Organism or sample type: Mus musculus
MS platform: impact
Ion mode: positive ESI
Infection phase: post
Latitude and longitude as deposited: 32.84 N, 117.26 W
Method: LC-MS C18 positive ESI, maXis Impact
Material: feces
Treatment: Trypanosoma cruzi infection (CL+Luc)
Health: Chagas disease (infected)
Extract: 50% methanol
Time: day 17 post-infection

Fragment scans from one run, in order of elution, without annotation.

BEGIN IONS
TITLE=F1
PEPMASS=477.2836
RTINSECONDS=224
86.102 7
116.075 31
120.086 43
187.148 100
188.151 10
215.144 31
263.142 31
264.146 6
354.229 6
407.227 7
END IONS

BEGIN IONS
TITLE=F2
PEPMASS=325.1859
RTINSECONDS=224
110.076 4
126.096 4
136.081 32
137.065 4
137.082 5
137.111 4
145.106 5
164.075 100
165.078 10
182.086 19
END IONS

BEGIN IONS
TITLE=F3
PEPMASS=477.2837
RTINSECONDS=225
86.102 9
116.075 33
120.085 42
130.055 13
142.127 6
187.148 100
188.151 13
215.143 29
263.142 34
264.147 7
END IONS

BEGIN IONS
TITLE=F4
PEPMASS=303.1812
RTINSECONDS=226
81.076 4
120.086 7
121.092 6
124.080 19
131.089 5
138.096 16
145.106 8
180.106 100
181.110 11
286.051 6
END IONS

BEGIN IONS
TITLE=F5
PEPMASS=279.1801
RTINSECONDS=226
69.076 10
86.102 100
95.091 5
119.090 7
120.085 49
121.088 7
123.085 6
131.089 7
135.085 6
166.090 18
END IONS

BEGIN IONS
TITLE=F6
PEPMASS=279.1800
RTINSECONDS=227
69.076 9
86.102 100
93.075 5
103.059 4
120.086 56
121.090 5
133.106 6
166.090 12
190.085 4
206.086 5
END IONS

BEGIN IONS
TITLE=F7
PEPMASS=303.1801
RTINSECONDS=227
84.085 8
119.090 9
121.093 10
124.080 33
138.095 9
180.106 100
181.109 10
202.054 9
242.031 14
286.053 10
END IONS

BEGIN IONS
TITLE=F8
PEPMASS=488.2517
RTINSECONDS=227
86.101 9
108.050 8
120.086 10
122.064 12
126.059 13
138.060 21
166.054 100
167.057 11
170.121 8
295.168 15
END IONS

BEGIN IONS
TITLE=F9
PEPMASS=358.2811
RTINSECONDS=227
86.102 100
105.075 12
110.076 10
120.086 13
130.069 11
130.091 17
199.185 45
204.068 12
216.126 23
245.194 11
END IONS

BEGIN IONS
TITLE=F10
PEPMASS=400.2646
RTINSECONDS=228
103.079 34
120.086 50
131.074 100
266.112 30
310.195 49
340.264 33
341.084 30
354.184 32
355.094 45
384.258 63
END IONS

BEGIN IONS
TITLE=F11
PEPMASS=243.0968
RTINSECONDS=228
130.070 10
145.081 19
170.075 27
172.091 100
173.094 8
198.070 77
199.074 9
200.086 11
216.081 65
217.083 7
END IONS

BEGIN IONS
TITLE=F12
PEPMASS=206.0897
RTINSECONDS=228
118.070 4
128.054 31
129.056 2
132.049 12
146.064 100
147.067 7
END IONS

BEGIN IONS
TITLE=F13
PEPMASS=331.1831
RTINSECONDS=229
109.106 6
137.101 10
211.151 9
241.198 17
251.183 17
259.155 100
259.208 8
260.158 8
269.193 30
287.202 15
END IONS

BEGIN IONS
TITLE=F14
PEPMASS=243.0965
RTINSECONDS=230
130.069 10
145.080 20
170.075 26
172.091 100
173.095 9
198.070 77
199.073 8
200.086 13
216.081 65
217.083 5
END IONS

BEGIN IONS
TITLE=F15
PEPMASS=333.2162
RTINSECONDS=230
137.101 13
211.151 14
241.200 18
251.184 21
259.155 100
259.210 18
260.157 12
269.194 40
287.204 24
331.176 98
END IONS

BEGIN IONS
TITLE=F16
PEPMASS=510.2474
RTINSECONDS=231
157.993 18
188.039 18
215.130 36
260.060 44
273.171 46
331.211 41
357.228 100
358.231 20
376.142 21
434.185 27
END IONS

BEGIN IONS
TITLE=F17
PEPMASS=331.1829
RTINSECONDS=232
86.101 11
107.052 13
123.049 67
145.105 14
149.064 12
225.094 12
259.155 100
260.160 12
269.193 13
294.055 19
END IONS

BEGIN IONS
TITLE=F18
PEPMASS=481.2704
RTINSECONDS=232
85.034 24
126.026 58
144.107 17
149.137 21
180.106 20
231.162 32
269.179 23
302.145 18
356.246 100
357.249 28
END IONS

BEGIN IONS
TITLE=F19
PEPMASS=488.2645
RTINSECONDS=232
86.102 7
108.016 22
120.084 11
126.026 9
152.041 30
166.057 31
180.037 32
238.078 100
239.082 11
243.141 6
END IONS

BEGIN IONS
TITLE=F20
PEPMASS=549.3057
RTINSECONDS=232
116.075 16
120.085 16
146.086 64
259.169 39
263.142 24
287.164 22
343.169 100
344.171 22
466.236 24
467.242 7
END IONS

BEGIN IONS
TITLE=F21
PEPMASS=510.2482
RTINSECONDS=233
157.992 21
188.039 19
215.130 24
260.060 41
273.171 52
331.213 36
357.228 100
358.231 20
376.143 23
434.184 21
END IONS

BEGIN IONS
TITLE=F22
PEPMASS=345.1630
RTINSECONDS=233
120.086 5
146.122 6
166.091 15
184.101 11
215.130 6
273.134 100
274.137 11
287.149 6
299.105 9
327.101 7
END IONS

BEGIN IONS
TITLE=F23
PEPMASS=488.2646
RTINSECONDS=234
86.102 23
108.015 21
120.085 29
152.043 30
166.056 42
180.037 32
199.185 15
215.144 16
238.076 100
243.138 24
END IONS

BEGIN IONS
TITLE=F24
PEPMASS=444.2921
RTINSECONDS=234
107.054 12
130.127 23
131.074 5
136.080 5
206.121 100
207.123 14
277.195 10
278.180 20
295.205 41
296.208 8
END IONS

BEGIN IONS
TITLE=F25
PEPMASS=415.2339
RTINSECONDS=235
72.086 13
107.054 33
137.064 76
149.065 11
220.137 100
221.140 13
237.164 50
250.147 75
251.150 10
267.174 44
END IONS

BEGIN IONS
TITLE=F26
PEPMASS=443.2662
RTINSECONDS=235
107.054 12
130.127 27
149.063 4
206.121 100
207.125 13
277.194 10
278.179 23
279.180 3
295.205 39
296.208 7
END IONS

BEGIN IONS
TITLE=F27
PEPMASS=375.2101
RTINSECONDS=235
119.089 2
120.087 3
145.104 2
189.095 2
268.102 2
273.190 3
303.181 100
304.185 12
END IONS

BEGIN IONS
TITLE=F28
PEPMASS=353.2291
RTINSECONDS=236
120.086 33
121.105 19
131.075 31
137.065 100
145.108 13
147.121 14
160.079 16
215.186 17
287.190 14
297.187 18
END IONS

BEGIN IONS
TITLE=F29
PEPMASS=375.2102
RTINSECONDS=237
121.105 2
135.121 3
303.181 100
304.186 11
317.198 2
END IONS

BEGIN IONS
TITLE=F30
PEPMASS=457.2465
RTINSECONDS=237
107.054 22
126.097 26
143.122 14
144.106 19
180.106 14
206.121 100
207.125 15
229.160 16
292.157 21
309.184 43
END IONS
